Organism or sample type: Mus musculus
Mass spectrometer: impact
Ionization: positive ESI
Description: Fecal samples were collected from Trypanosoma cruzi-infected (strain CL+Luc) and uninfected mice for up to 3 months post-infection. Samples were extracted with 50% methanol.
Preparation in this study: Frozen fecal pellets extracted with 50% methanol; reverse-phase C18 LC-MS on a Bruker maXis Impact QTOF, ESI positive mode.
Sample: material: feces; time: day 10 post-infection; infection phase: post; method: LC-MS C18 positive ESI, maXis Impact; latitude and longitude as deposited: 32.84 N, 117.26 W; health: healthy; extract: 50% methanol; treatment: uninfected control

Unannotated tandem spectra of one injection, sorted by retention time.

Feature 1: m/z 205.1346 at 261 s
• {91.0564, 61}
• {103.0583, 100}
• {107.0536, 89}
• {146.0259, 66}
• {150.0389, 130}
• {155.0302, 185}
• {159.0440, 78}
• {160.9948, 67}
• {164.0348, 1000}
• {173.0393, 505}
• {174.9917, 90}
• {179.0091, 105}
• {182.0451, 142}
• {197.0127, 134}

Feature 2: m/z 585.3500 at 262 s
• {70.0707, 74}
• {86.1020, 84}
• {137.0639, 147}
• {157.1017, 308}
• {169.1387, 154}
• {185.0963, 195}
• {206.1210, 143}
• {229.1582, 95}
• {312.1608, 162}
• {343.1682, 1000}
• {344.1694, 88}
• {399.1906, 194}
• {424.2613, 74}
• {559.3579, 143}

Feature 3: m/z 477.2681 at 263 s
• {110.0759, 61}
• {229.0774, 64}
• {247.0880, 110}
• {333.1763, 93}
• {351.1871, 341}
• {352.1886, 113}
• {369.1964, 250}
• {370.1994, 75}
• {387.2119, 61}
• {405.2466, 782}
• {406.2511, 147}
• {433.1594, 104}
• {451.1707, 100}
• {477.2690, 1000}

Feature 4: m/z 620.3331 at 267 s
• {148.0081, 792}
• {206.1209, 1000}
• {277.1945, 683}
• {373.1769, 385}
• {395.2574, 485}
• {454.2712, 668}
• {455.2713, 286}
• {466.2339, 650}
• {467.2393, 298}
• {472.2828, 542}
• {484.2511, 775}
• {502.2626, 728}
• {520.2704, 869}
• {620.3337, 273}

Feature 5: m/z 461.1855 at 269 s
• {137.0632, 137}
• {315.1125, 65}
• {323.0952, 81}
• {323.1246, 77}
• {350.1396, 64}
• {364.1438, 105}
• {372.1539, 182}
• {373.1469, 203}
• {384.1550, 150}
• {393.1614, 119}
• {439.1755, 64}
• {452.1815, 77}
• {459.2804, 74}
• {461.1858, 1000}

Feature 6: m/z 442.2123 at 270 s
• {137.0634, 536}
• {138.0669, 117}
• {145.0328, 259}
• {177.0589, 1000}
• {178.0628, 76}
• {179.0723, 79}
• {201.0588, 96}
• {206.1223, 93}
• {250.1467, 311}
• {267.1753, 210}
• {291.0692, 86}
• {323.0927, 279}
• {422.1592, 135}
• {439.1850, 153}

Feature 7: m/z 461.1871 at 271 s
• {86.1037, 89}
• {110.0754, 84}
• {130.0540, 93}
• {137.0654, 252}
• {147.1202, 94}
• {148.0652, 106}
• {325.1115, 81}
• {364.1442, 136}
• {372.1544, 110}
• {373.1487, 243}
• {384.1526, 141}
• {393.1623, 95}
• {459.2513, 107}
• {461.1861, 1000}

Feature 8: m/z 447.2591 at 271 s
• {110.0762, 61}
• {124.0821, 54}
• {134.0314, 36}
• {136.0659, 37}
• {137.0637, 43}
• {140.1129, 43}
• {156.0827, 41}
• {253.1952, 38}
• {351.1864, 67}
• {369.1992, 43}
• {375.2371, 833}
• {376.2419, 168}
• {445.2589, 42}
• {447.2589, 1000}

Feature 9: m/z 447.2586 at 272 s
• {110.0760, 47}
• {124.0806, 52}
• {134.0320, 25}
• {137.0651, 21}
• {140.1114, 23}
• {156.0814, 20}
• {223.1408, 22}
• {351.1902, 77}
• {369.2023, 26}
• {375.2383, 1000}
• {376.2441, 172}
• {377.2421, 35}
• {445.2574, 28}
• {447.2591, 898}

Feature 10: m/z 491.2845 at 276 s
• {120.0844, 39}
• {149.1004, 31}
• {229.0790, 39}
• {233.1686, 63}
• {261.1642, 29}
• {333.1765, 52}
• {351.1883, 184}
• {367.1822, 44}
• {369.1973, 182}
• {387.2096, 57}
• {419.2633, 700}
• {420.2662, 182}
• {489.3206, 37}
• {491.2844, 1000}

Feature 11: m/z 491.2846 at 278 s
• {86.1023, 46}
• {120.0840, 41}
• {233.1687, 56}
• {333.1744, 40}
• {351.1862, 145}
• {367.1297, 69}
• {367.1793, 37}
• {368.1354, 41}
• {369.1974, 164}
• {387.2068, 37}
• {419.2640, 650}
• {420.2668, 195}
• {489.3165, 50}
• {491.2840, 1000}

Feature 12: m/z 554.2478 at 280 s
• {137.0657, 21}
• {148.0080, 115}
• {288.1924, 20}
• {373.2010, 62}
• {396.1819, 20}
• {453.2956, 22}
• {498.2176, 26}
• {536.2341, 76}
• {537.2430, 34}
• {551.2770, 22}
• {551.3589, 66}
• {552.2523, 18}
• {552.3581, 28}
• {554.2458, 1000}

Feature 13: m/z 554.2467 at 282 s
• {116.0751, 33}
• {148.0075, 98}
• {177.0593, 40}
• {373.2025, 32}
• {455.3171, 73}
• {518.2208, 33}
• {536.2399, 76}
• {551.2771, 35}
• {551.3602, 101}
• {552.2297, 37}
• {552.3007, 39}
• {552.3577, 64}
• {552.3986, 49}
• {554.2462, 1000}

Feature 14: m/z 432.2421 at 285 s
• {146.0318, 200}
• {170.1038, 104}
• {216.1090, 274}
• {242.1232, 98}
• {293.2096, 111}
• {349.1754, 117}
• {367.1825, 109}
• {369.1970, 130}
• {385.1919, 1000}
• {386.1941, 167}
• {403.2029, 441}
• {404.2083, 98}
• {414.2332, 101}
• {429.2664, 177}

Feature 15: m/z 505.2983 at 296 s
• {119.0888, 29}
• {145.1062, 25}
• {147.1210, 28}
• {351.1881, 60}
• {355.2623, 58}
• {389.2153, 30}
• {433.1678, 30}
• {433.2787, 348}
• {434.2816, 115}
• {435.2849, 38}
• {447.2929, 92}
• {502.2984, 24}
• {503.3033, 81}
• {505.3000, 1000}

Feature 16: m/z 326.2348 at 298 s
• {81.0748, 105}
• {86.1018, 544}
• {93.0750, 212}
• {105.0741, 102}
• {107.0907, 214}
• {131.0901, 164}
• {132.1056, 353}
• {133.1046, 437}
• {135.1206, 328}
• {149.1356, 146}
• {151.1156, 120}
• {159.1208, 244}
• {177.1312, 175}
• {324.2346, 1000}

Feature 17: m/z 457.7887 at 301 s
• {133.1049, 90}
• {149.0996, 141}
• {159.1198, 132}
• {173.1364, 118}
• {185.1353, 95}
• {333.1775, 135}
• {351.1880, 231}
• {353.2012, 117}
• {355.2651, 138}
• {369.2002, 114}
• {371.2073, 229}
• {389.2520, 1000}
• {429.2338, 113}
• {447.2396, 117}

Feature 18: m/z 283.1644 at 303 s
• {107.0901, 149}
• {119.0919, 117}
• {143.0582, 118}
• {159.1204, 188}
• {187.1107, 205}
• {196.0984, 149}
• {197.1121, 139}
• {200.1189, 174}
• {206.1180, 530}
• {215.1235, 755}
• {224.1283, 1000}
• {233.1338, 330}
• {269.1064, 131}
• {271.1246, 156}

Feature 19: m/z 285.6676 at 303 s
• {95.0900, 105}
• {119.0904, 101}
• {159.1207, 166}
• {187.1109, 139}
• {191.1115, 114}
• {197.1133, 140}
• {200.1177, 183}
• {206.1183, 454}
• {209.1253, 96}
• {215.1233, 786}
• {224.1286, 1000}
• {233.1330, 339}
• {269.1100, 103}
• {271.1245, 115}

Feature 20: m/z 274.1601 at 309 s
• {93.0756, 224}
• {95.0906, 188}
• {105.0758, 258}
• {107.0897, 168}
• {119.0925, 156}
• {145.1063, 154}
• {147.1216, 141}
• {159.1208, 215}
• {161.1351, 167}
• {206.1151, 165}
• {215.1234, 431}
• {224.1283, 1000}
• {233.1337, 200}
• {234.9550, 281}

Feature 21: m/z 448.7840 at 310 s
• {107.0899, 56}
• {147.1213, 76}
• {159.1211, 112}
• {161.1379, 67}
• {173.1371, 55}
• {195.1424, 53}
• {355.2664, 219}
• {356.2707, 71}
• {373.2770, 54}
• {410.2623, 65}
• {429.2331, 307}
• {430.2350, 68}
• {446.2732, 85}
• {447.2443, 1000}

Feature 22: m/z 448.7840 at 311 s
• {121.1060, 56}
• {133.1052, 79}
• {145.1069, 77}
• {147.1194, 89}
• {159.1212, 144}
• {161.1358, 110}
• {355.2639, 239}
• {356.2664, 84}
• {411.2242, 119}
• {429.2321, 345}
• {430.2370, 131}
• {446.2713, 80}
• {446.7805, 59}
• {447.2427, 1000}

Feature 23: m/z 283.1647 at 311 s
• {95.0908, 131}
• {105.0745, 131}
• {119.0901, 136}
• {133.1060, 116}
• {145.1060, 126}
• {159.1200, 178}
• {196.0990, 198}
• {197.1107, 125}
• {200.1164, 140}
• {206.1188, 380}
• {215.1234, 772}
• {224.1278, 1000}
• {233.1339, 254}
• {271.1224, 119}

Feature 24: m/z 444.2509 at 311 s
• {122.0642, 155}
• {124.0816, 42}
• {138.0953, 1000}
• {139.0993, 116}
• {140.1107, 157}
• {148.0666, 46}
• {179.0374, 43}
• {207.1513, 129}
• {235.1481, 63}
• {251.1789, 443}
• {252.1840, 93}
• {279.1715, 70}
• {429.2270, 76}
• {444.2504, 173}

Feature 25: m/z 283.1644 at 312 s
• {95.0915, 152}
• {105.0749, 137}
• {107.0905, 108}
• {133.1055, 109}
• {145.1056, 110}
• {159.1207, 175}
• {161.1373, 101}
• {196.0968, 126}
• {197.1119, 154}
• {205.1078, 99}
• {206.1182, 353}
• {215.1235, 650}
• {224.1285, 1000}
• {233.1332, 302}

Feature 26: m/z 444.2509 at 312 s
• {120.0859, 56}
• {122.0645, 192}
• {138.0959, 1000}
• {139.0986, 102}
• {140.1118, 164}
• {159.1209, 54}
• {207.1524, 197}
• {235.1477, 53}
• {251.1782, 441}
• {252.1824, 82}
• {279.1773, 59}
• {335.1914, 54}
• {429.2327, 78}
• {444.2528, 205}

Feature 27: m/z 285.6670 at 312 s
• {95.0908, 101}
• {107.0904, 103}
• {119.0895, 102}
• {145.1053, 103}
• {159.1208, 155}
• {161.1367, 106}
• {196.0971, 105}
• {197.1120, 115}
• {200.1179, 111}
• {203.1040, 113}
• {206.1178, 388}
• {215.1236, 717}
• {224.1283, 1000}
• {233.1330, 311}

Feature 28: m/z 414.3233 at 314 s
• {85.0334, 631}
• {121.1058, 123}
• {144.1059, 242}
• {145.1067, 102}
• {147.1228, 138}
• {159.1227, 90}
• {161.1375, 101}
• {175.1503, 92}
• {247.0889, 106}
• {351.1878, 94}
• {369.2008, 116}
• {370.8814, 96}
• {387.2055, 201}
• {414.3222, 1000}

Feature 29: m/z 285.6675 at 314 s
• {95.0903, 126}
• {105.0758, 134}
• {109.1050, 98}
• {145.1065, 128}
• {147.1222, 99}
• {187.1099, 109}
• {196.0982, 187}
• {197.1113, 147}
• {200.1152, 103}
• {206.1165, 311}
• {215.1229, 772}
• {224.1275, 1000}
• {233.1336, 349}
• {269.1092, 104}

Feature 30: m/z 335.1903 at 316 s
• {81.0735, 57}
• {121.1045, 62}
• {123.0469, 72}
• {135.1199, 50}
• {149.0638, 61}
• {161.0165, 74}
• {203.0642, 56}
• {241.1125, 49}
• {263.0946, 48}
• {296.1316, 66}
• {317.1822, 395}
• {318.1847, 54}
• {333.1786, 84}
• {335.1915, 1000}

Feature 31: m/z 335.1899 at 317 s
• {91.0582, 42}
• {95.0902, 60}
• {110.9802, 56}
• {128.9908, 49}
• {135.1187, 45}
• {147.0011, 40}
• {163.1516, 39}
• {199.0610, 41}
• {277.1142, 44}
• {283.1242, 36}
• {294.9166, 44}
• {317.1834, 447}
• {333.1812, 66}
• {335.1919, 1000}

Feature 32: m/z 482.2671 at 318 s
• {158.1006, 22}
• {176.1115, 74}
• {188.1479, 24}
• {289.1936, 66}
• {317.1818, 209}
• {318.1839, 31}
• {335.1915, 1000}
• {336.1957, 169}
• {337.1967, 25}
• {353.2020, 720}
• {354.2057, 102}
• {355.2052, 23}

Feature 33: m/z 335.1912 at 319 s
• {81.0760, 60}
• {98.9805, 34}
• {110.9782, 36}
• {116.9926, 45}
• {119.0883, 39}
• {133.1053, 35}
• {217.0769, 35}
• {237.1106, 35}
• {263.1002, 43}
• {269.1459, 37}
• {271.1516, 39}
• {317.1838, 216}
• {333.1752, 47}
• {335.1903, 1000}

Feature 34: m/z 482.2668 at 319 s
• {176.1108, 51}
• {241.1577, 23}
• {289.1944, 41}
• {317.1818, 235}
• {318.1856, 42}
• {335.1916, 1000}
• {336.1958, 172}
• {337.1993, 29}
• {353.2017, 680}
• {354.2052, 117}
• {355.2086, 21}
• {371.2124, 22}

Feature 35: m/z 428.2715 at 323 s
• {85.0338, 138}
• {145.1061, 57}
• {147.1213, 80}
• {159.1211, 83}
• {161.1367, 63}
• {213.1669, 90}
• {245.1571, 70}
• {247.1727, 67}
• {287.2232, 72}
• {337.2548, 54}
• {355.2663, 1000}
• {356.2688, 261}
• {373.2759, 146}
• {411.2230, 150}

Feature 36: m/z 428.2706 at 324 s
• {85.0337, 136}
• {145.1054, 52}
• {147.1207, 77}
• {159.1202, 65}
• {161.1363, 67}
• {199.1518, 60}
• {213.1681, 79}
• {245.1574, 63}
• {247.1715, 48}
• {287.2239, 102}
• {355.2660, 1000}
• {356.2686, 281}
• {373.2757, 122}
• {411.2235, 122}

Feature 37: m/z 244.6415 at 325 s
• {81.0755, 453}
• {97.9731, 439}
• {105.0754, 500}
• {107.0909, 408}
• {119.0898, 332}
• {131.0881, 240}
• {133.1051, 323}
• {145.1054, 259}
• {169.0738, 247}
• {170.0829, 475}
• {197.1091, 235}
• {206.1176, 454}
• {215.1242, 403}
• {224.1288, 1000}

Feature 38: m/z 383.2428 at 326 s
• {95.0902, 174}
• {126.0952, 138}
• {151.0791, 261}
• {163.0803, 250}
• {247.2072, 126}
• {346.2766, 537}
• {348.2942, 153}
• {350.3073, 536}
• {363.3017, 426}
• {365.3231, 133}
• {367.3363, 250}
• {381.2651, 172}
• {381.3135, 131}
• {383.2424, 1000}

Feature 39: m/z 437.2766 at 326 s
• {149.1034, 42}
• {204.1750, 62}
• {267.2092, 157}
• {276.1979, 140}
• {317.1810, 320}
• {318.1837, 43}
• {333.1761, 86}
• {335.1920, 1000}
• {336.1971, 173}
• {339.2295, 84}
• {353.2015, 683}
• {354.2108, 44}
• {355.2679, 45}
• {434.2870, 53}

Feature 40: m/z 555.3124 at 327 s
• {85.0350, 192}
• {103.0809, 159}
• {130.0898, 142}
• {131.0746, 636}
• {133.1051, 96}
• {144.1078, 157}
• {149.1384, 67}
• {269.1971, 71}
• {274.1179, 74}
• {277.0913, 187}
• {333.2086, 160}
• {455.3140, 252}
• {465.2575, 71}
• {555.3116, 1000}

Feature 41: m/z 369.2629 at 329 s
• {95.0903, 61}
• {119.0905, 58}
• {121.1065, 49}
• {123.0500, 68}
• {133.1042, 49}
• {135.1205, 54}
• {145.1057, 73}
• {159.1228, 68}
• {215.1855, 56}
• {239.1785, 50}
• {254.2057, 92}
• {332.3002, 53}
• {355.2646, 303}
• {369.2634, 1000}

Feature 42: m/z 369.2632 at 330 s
• {95.0906, 33}
• {107.0890, 61}
• {119.0896, 44}
• {145.1068, 55}
• {147.1205, 38}
• {159.1204, 25}
• {173.1356, 43}
• {199.1517, 34}
• {213.1683, 38}
• {239.1860, 26}
• {245.1565, 30}
• {355.2674, 142}
• {367.2464, 60}
• {369.2628, 1000}

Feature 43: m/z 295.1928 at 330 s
• {105.0768, 54}
• {107.0905, 60}
• {123.0481, 1000}
• {124.0504, 84}
• {137.0658, 65}
• {154.0777, 74}
• {163.0798, 79}
• {170.0810, 65}
• {174.0963, 117}
• {203.1144, 151}
• {206.1211, 62}
• {224.1262, 197}
• {233.1356, 67}
• {277.1820, 67}

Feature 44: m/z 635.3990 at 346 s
• {536.2361, 30}
• {537.2392, 9}
• {563.3787, 211}
• {564.3821, 64}
• {565.3793, 11}
• {635.3991, 1000}

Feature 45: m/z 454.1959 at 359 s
• {161.1365, 92}
• {317.1816, 241}
• {319.1961, 124}
• {335.1914, 769}
• {336.1934, 165}
• {337.2038, 74}
• {349.2041, 145}
• {353.2035, 511}
• {354.2027, 118}
• {365.2050, 82}
• {367.2168, 1000}
• {368.2240, 224}
• {385.2288, 332}
• {386.2305, 96}

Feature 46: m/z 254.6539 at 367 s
• {81.0760, 488}
• {93.0754, 750}
• {95.0918, 656}
• {105.0744, 722}
• {107.0899, 873}
• {109.1062, 476}
• {119.0901, 626}
• {130.0509, 708}
• {143.0590, 536}
• {170.0832, 688}
• {184.0968, 571}
• {197.1053, 709}
• {217.0789, 516}
• {225.1350, 1000}

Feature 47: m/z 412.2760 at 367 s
• {95.0912, 87}
• {105.0755, 84}
• {109.1062, 97}
• {135.1208, 121}
• {147.1219, 124}
• {149.1375, 167}
• {161.1364, 144}
• {215.1827, 160}
• {247.1709, 106}
• {261.1867, 87}
• {275.2044, 102}
• {357.2819, 1000}
• {358.2870, 242}
• {395.2274, 112}

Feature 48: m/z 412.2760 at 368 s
• {95.0905, 115}
• {121.1073, 157}
• {133.1059, 111}
• {135.1216, 172}
• {147.1215, 151}
• {149.1366, 199}
• {163.1526, 112}
• {215.1828, 131}
• {247.1724, 147}
• {261.1902, 123}
• {275.2036, 131}
• {357.2812, 1000}
• {358.2812, 257}
• {395.2262, 155}

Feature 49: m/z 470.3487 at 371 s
• {85.0337, 330}
• {107.0899, 71}
• {121.1055, 146}
• {135.1214, 156}
• {144.1069, 115}
• {147.1204, 72}
• {149.1370, 59}
• {161.1372, 50}
• {259.2081, 62}
• {277.2196, 294}
• {361.2374, 70}
• {379.2497, 125}
• {449.2583, 51}
• {470.3482, 1000}

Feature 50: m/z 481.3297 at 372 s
• {149.1021, 31}
• {306.2815, 496}
• {307.2850, 186}
• {308.2885, 33}
• {335.1908, 81}
• {341.2099, 34}
• {353.2029, 42}
• {397.2753, 112}
• {414.2422, 35}
• {432.2516, 45}
• {437.2639, 167}
• {449.2631, 35}
• {450.2657, 56}
• {481.3303, 1000}

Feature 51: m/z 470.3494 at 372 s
• {85.0338, 472}
• {95.0914, 86}
• {109.1057, 67}
• {121.1044, 122}
• {135.1207, 152}
• {144.1059, 186}
• {147.1211, 76}
• {149.1366, 72}
• {161.1372, 94}
• {277.2194, 393}
• {278.2240, 77}
• {361.2381, 97}
• {379.2529, 118}
• {470.3499, 1000}

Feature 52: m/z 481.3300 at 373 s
• {149.0984, 20}
• {189.1305, 22}
• {191.1100, 28}
• {306.2820, 473}
• {307.2855, 187}
• {313.2152, 22}
• {335.1896, 75}
• {341.2147, 23}
• {353.2024, 47}
• {397.2727, 80}
• {431.2504, 25}
• {437.2663, 122}
• {450.2643, 37}
• {481.3297, 1000}

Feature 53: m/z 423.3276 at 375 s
• {93.0757, 105}
• {109.1056, 65}
• {121.1058, 74}
• {123.0487, 55}
• {133.1035, 67}
• {137.0648, 67}
• {149.1008, 1000}
• {149.1367, 105}
• {150.1028, 138}
• {175.1148, 71}
• {189.1312, 168}
• {203.1455, 173}
• {254.1431, 51}
• {406.2991, 54}

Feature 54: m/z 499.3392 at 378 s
• {151.0808, 19}
• {184.0735, 30}
• {195.0061, 40}
• {307.2372, 18}
• {333.2423, 46}
• {353.2012, 36}
• {367.2135, 28}
• {368.2157, 25}
• {377.1928, 34}
• {461.2934, 90}
• {461.7958, 80}
• {497.3158, 583}
• {497.8066, 189}
• {499.3410, 1000}

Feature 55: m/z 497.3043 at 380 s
• {131.0774, 186}
• {195.0067, 199}
• {259.1375, 196}
• {333.2441, 275}
• {335.1925, 516}
• {353.2014, 359}
• {367.2174, 1000}
• {368.2171, 278}
• {385.2270, 558}
• {431.1844, 220}
• {461.2914, 682}
• {461.7949, 327}
• {467.2724, 213}
• {495.3064, 679}

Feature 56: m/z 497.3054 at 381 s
• {277.2224, 74}
• {317.1814, 68}
• {333.2387, 69}
• {335.1899, 194}
• {349.2052, 130}
• {353.2036, 156}
• {354.2073, 82}
• {367.2190, 432}
• {368.2216, 146}
• {385.2278, 185}
• {461.2936, 406}
• {461.7974, 129}
• {495.2954, 357}
• {497.3050, 1000}

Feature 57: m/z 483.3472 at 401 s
• {157.1063, 15}
• {241.1524, 16}
• {308.2954, 62}
• {446.2804, 37}
• {465.3346, 15}
• {481.3258, 120}
• {483.3447, 1000}

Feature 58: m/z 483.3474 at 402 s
• {105.0748, 14}
• {308.2957, 44}
• {425.2197, 16}
• {481.3309, 144}
• {483.3467, 1000}

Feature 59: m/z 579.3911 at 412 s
• {141.0223, 471}
• {147.1211, 115}
• {159.0326, 120}
• {187.1529, 109}
• {241.1994, 179}
• {255.2144, 183}
• {259.2082, 150}
• {367.3383, 1000}
• {368.3417, 302}
• {369.3509, 107}
• {385.3487, 633}
• {386.3523, 187}
• {577.3586, 347}
• {577.8618, 171}

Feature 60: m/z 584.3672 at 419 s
• {131.0755, 147}
• {141.0218, 39}
• {149.1384, 21}
• {175.1509, 25}
• {214.0500, 20}
• {223.1343, 27}
• {230.1213, 32}
• {369.3502, 56}
• {548.3553, 302}
• {548.8560, 181}
• {549.3574, 80}
• {549.8535, 21}
• {581.4345, 22}
• {584.3659, 1000}

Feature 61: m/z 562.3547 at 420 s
• {103.0816, 30}
• {131.0756, 141}
• {147.1216, 29}
• {149.1375, 22}
• {201.1022, 27}
• {203.1848, 26}
• {230.1212, 69}
• {367.3382, 33}
• {385.3461, 35}
• {526.3439, 313}
• {526.8450, 226}
• {527.3483, 60}
• {559.3519, 28}
• {562.3547, 1000}

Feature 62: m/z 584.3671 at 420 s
• {131.0738, 80}
• {141.0219, 48}
• {181.0876, 22}
• {201.1001, 32}
• {203.1813, 21}
• {230.1200, 21}
• {259.1429, 42}
• {369.3566, 39}
• {548.3583, 374}
• {548.8569, 180}
• {549.3608, 81}
• {549.8466, 27}
• {582.3942, 21}
• {584.3667, 1000}

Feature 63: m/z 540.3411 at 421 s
• {103.0832, 24}
• {131.0753, 93}
• {133.0920, 22}
• {230.1194, 67}
• {259.1421, 31}
• {418.0786, 34}
• {504.3268, 256}
• {504.8303, 190}
• {505.3353, 43}
• {538.4468, 34}
• {540.3401, 1000}

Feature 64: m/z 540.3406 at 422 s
• {131.0743, 64}
• {175.1443, 25}
• {230.1197, 36}
• {259.1432, 20}
• {451.4906, 18}
• {498.4887, 21}
• {504.3322, 192}
• {504.8296, 107}
• {505.3339, 47}
• {538.4430, 30}
• {540.3396, 1000}

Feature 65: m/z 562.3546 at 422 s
• {117.0944, 24}
• {131.0736, 59}
• {149.1368, 23}
• {230.1214, 30}
• {239.1537, 23}
• {259.1443, 19}
• {367.3359, 29}
• {368.3436, 20}
• {385.3499, 33}
• {526.2937, 27}
• {526.3432, 208}
• {526.8492, 158}
• {527.3458, 76}
• {562.3530, 1000}

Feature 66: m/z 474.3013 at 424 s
• {95.0908, 55}
• {107.0886, 47}
• {131.0741, 44}
• {131.0892, 50}
• {139.0244, 35}
• {165.0953, 70}
• {201.1025, 49}
• {259.1443, 45}
• {339.1813, 36}
• {438.2905, 299}
• {438.7889, 128}
• {439.2946, 79}
• {474.3004, 1000}

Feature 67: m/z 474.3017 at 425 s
• {109.1064, 37}
• {131.0758, 85}
• {139.0269, 38}
• {165.0952, 73}
• {194.1079, 38}
• {201.0984, 85}
• {230.1226, 35}
• {327.1843, 40}
• {438.2905, 302}
• {438.7952, 287}
• {439.2985, 70}
• {474.3023, 1000}

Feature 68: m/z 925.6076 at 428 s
• {922.0098, 1000}
• {923.0120, 298}
• {924.0134, 43}
• {925.6072, 516}

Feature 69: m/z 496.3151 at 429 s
• {124.0463, 44}
• {331.2151, 52}
• {425.1851, 52}
• {435.2437, 56}
• {460.3012, 45}
• {460.8016, 61}
• {467.3133, 64}
• {467.8133, 47}
• {494.3551, 60}
• {496.3129, 1000}

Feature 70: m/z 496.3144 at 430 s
• {98.9891, 40}
• {117.0604, 32}
• {124.0417, 35}
• {155.0145, 48}
• {389.2229, 36}
• {435.2479, 35}
• {447.2636, 37}
• {460.3096, 56}
• {467.3137, 79}
• {467.8233, 49}
• {493.2942, 35}
• {494.3446, 39}
• {496.3130, 1000}

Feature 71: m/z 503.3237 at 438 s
• {103.0783, 22}
• {131.0740, 97}
• {223.1321, 24}
• {230.1217, 55}
• {273.1677, 22}
• {433.2626, 27}
• {467.3102, 469}
• {467.8141, 258}
• {468.3201, 86}
• {500.3848, 36}
• {501.3491, 36}
• {501.3903, 22}
• {503.3221, 1000}

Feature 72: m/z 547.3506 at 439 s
• {117.0961, 20}
• {131.0735, 16}
• {175.1375, 22}
• {236.0810, 16}
• {259.1412, 15}
• {322.1100, 20}
• {433.2427, 22}
• {505.3249, 24}
• {511.3428, 70}
• {511.8413, 38}
• {512.3454, 20}
• {518.3447, 24}
• {545.3558, 20}
• {547.3482, 1000}

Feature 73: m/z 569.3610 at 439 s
• {117.0975, 23}
• {131.0743, 22}
• {142.9406, 10}
• {175.1349, 12}
• {230.1218, 12}
• {361.1848, 20}
• {487.3233, 11}
• {533.3560, 53}
• {533.8511, 33}
• {535.3120, 11}
• {540.3516, 16}
• {540.8562, 18}
• {569.3623, 1000}

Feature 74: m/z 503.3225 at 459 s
• {132.1065, 252}
• {242.2879, 622}
• {270.3192, 1000}
• {271.3219, 203}
• {293.2488, 178}
• {332.0981, 134}
• {355.2828, 170}
• {374.1075, 143}
• {399.3110, 222}
• {441.3748, 323}
• {442.3802, 125}
• {443.3370, 282}
• {479.3144, 130}
• {487.3629, 240}

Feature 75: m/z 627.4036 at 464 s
• {103.0432, 12}
• {117.0951, 27}
• {131.0754, 9}
• {157.1271, 13}
• {175.1367, 27}
• {233.1793, 11}
• {361.1812, 14}
• {389.2550, 9}
• {419.2266, 20}
• {535.3104, 16}
• {591.3959, 31}
• {593.3476, 11}
• {598.4050, 20}
• {627.4025, 1000}

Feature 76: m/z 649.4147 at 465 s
• {103.0438, 14}
• {117.0959, 41}
• {175.1366, 35}
• {313.2016, 15}
• {371.2462, 14}
• {405.2089, 15}
• {471.3804, 68}
• {521.2989, 13}
• {579.3346, 15}
• {613.4077, 31}
• {620.4095, 15}
• {620.9166, 22}
• {647.4318, 26}
• {649.4167, 1000}

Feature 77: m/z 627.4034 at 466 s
• {103.0434, 16}
• {117.0957, 35}
• {131.0783, 14}
• {147.0699, 11}
• {157.1079, 12}
• {175.1393, 26}
• {419.2209, 12}
• {477.2632, 22}
• {535.3048, 21}
• {591.3905, 13}
• {593.3488, 12}
• {598.3956, 28}
• {598.9039, 17}
• {627.4019, 1000}

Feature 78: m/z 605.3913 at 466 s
• {103.0438, 13}
• {117.0959, 33}
• {165.0964, 136}
• {166.0966, 11}
• {175.1400, 15}
• {313.2049, 11}
• {431.3943, 12}
• {433.2462, 12}
• {491.2779, 17}
• {549.3342, 19}
• {569.3807, 13}
• {576.8897, 16}
• {603.4110, 18}
• {605.3895, 1000}

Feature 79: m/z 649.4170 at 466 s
• {103.0431, 21}
• {115.0793, 19}
• {117.0960, 30}
• {175.1369, 27}
• {389.2561, 18}
• {447.2893, 20}
• {463.2551, 22}
• {471.3827, 74}
• {472.3784, 24}
• {579.3341, 19}
• {613.3961, 34}
• {620.4067, 28}
• {647.4365, 51}
• {649.4155, 1000}

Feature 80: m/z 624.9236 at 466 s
• {117.0953, 323}
• {131.0749, 205}
• {175.1377, 584}
• {233.1795, 205}
• {361.1892, 261}
• {389.2500, 202}
• {419.2320, 253}
• {535.3080, 292}
• {591.3828, 200}
• {591.9001, 243}
• {598.4030, 376}
• {621.4137, 492}
• {622.0294, 1000}
• {623.0254, 291}

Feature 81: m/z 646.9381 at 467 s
• {117.0963, 314}
• {313.2003, 354}
• {405.2162, 285}
• {471.3852, 1000}
• {521.2953, 231}
• {613.4006, 251}
• {637.3828, 349}
• {643.4308, 718}
• {643.9232, 591}

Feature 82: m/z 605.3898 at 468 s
• {103.0428, 24}
• {117.0958, 16}
• {165.0952, 130}
• {375.1985, 17}
• {389.2536, 15}
• {433.2445, 28}
• {491.2813, 14}
• {549.3267, 14}
• {569.3782, 13}
• {576.3894, 24}
• {576.8829, 24}
• {602.3726, 16}
• {603.4044, 20}
• {605.3894, 1000}

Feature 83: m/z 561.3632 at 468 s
• {131.0761, 65}
• {175.1365, 21}
• {230.1303, 34}
• {313.1975, 21}
• {331.2153, 27}
• {403.2270, 21}
• {525.3524, 468}
• {525.8513, 196}
• {526.3557, 88}
• {526.8636, 51}
• {558.3566, 34}
• {558.6968, 21}
• {559.3593, 51}
• {561.3634, 1000}

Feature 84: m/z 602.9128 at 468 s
• {103.0438, 540}
• {117.0956, 1000}
• {165.0945, 712}
• {175.1351, 739}
• {375.1995, 863}
• {389.2480, 381}
• {433.2386, 504}
• {491.2841, 788}
• {569.8770, 540}
• {576.3830, 540}
• {576.8909, 487}
• {599.4056, 597}
• {599.8896, 398}
• {601.3721, 766}

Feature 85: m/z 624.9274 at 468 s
• {95.0930, 158}
• {99.0868, 180}
• {117.0954, 310}
• {131.0777, 141}
• {233.1751, 262}
• {279.2401, 149}
• {361.1802, 178}
• {591.8979, 172}
• {593.3455, 152}
• {598.3936, 154}
• {621.4166, 418}
• {621.9169, 580}
• {622.0284, 1000}
• {622.3762, 165}

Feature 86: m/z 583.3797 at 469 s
• {117.0954, 17}
• {131.0737, 21}
• {175.1388, 16}
• {233.1761, 23}
• {307.0735, 18}
• {331.2115, 16}
• {505.3024, 20}
• {547.3672, 17}
• {548.8827, 18}
• {554.3757, 33}
• {554.8740, 36}
• {555.8856, 17}
• {561.3405, 18}
• {583.3763, 1000}

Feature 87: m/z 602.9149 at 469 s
• {103.0441, 774}
• {117.0964, 835}
• {165.0943, 1000}
• {175.1368, 780}
• {433.2420, 878}
• {491.2921, 622}
• {569.3748, 512}
• {576.3785, 677}
• {599.3961, 482}
• {599.9097, 604}
• {600.4289, 518}
• {601.3792, 750}

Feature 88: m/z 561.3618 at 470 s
• {117.0962, 50}
• {131.0737, 88}
• {525.3562, 462}
• {525.8537, 196}
• {526.3567, 79}
• {558.0195, 122}
• {558.3580, 119}
• {558.6924, 120}
• {559.3808, 85}
• {561.3627, 1000}

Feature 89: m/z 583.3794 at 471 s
• {117.0589, 33}
• {117.0960, 36}
• {255.1602, 19}
• {313.2001, 20}
• {331.1787, 18}
• {390.2160, 15}
• {447.2592, 28}
• {505.2957, 17}
• {547.3655, 22}
• {547.8632, 17}
• {554.3736, 44}
• {554.8781, 45}
• {563.3475, 17}
• {583.3770, 1000}

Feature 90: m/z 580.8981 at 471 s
• {117.0965, 562}
• {131.0758, 369}
• {157.1230, 452}
• {175.1362, 319}
• {331.1746, 445}
• {389.2154, 764}
• {447.2582, 384}
• {447.2896, 392}
• {505.3077, 376}
• {554.3720, 1000}
• {554.8803, 734}
• {555.3801, 403}
• {563.3449, 338}
• {577.3927, 392}

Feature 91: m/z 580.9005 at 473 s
• {87.0492, 300}
• {117.0951, 1000}
• {175.1375, 445}
• {233.1413, 329}
• {331.1721, 300}
• {389.2191, 569}
• {447.2518, 293}
• {505.2980, 406}
• {554.3751, 841}
• {554.8808, 823}
• {563.3449, 463}
• {577.3957, 534}
• {577.8965, 336}
• {579.3478, 297}
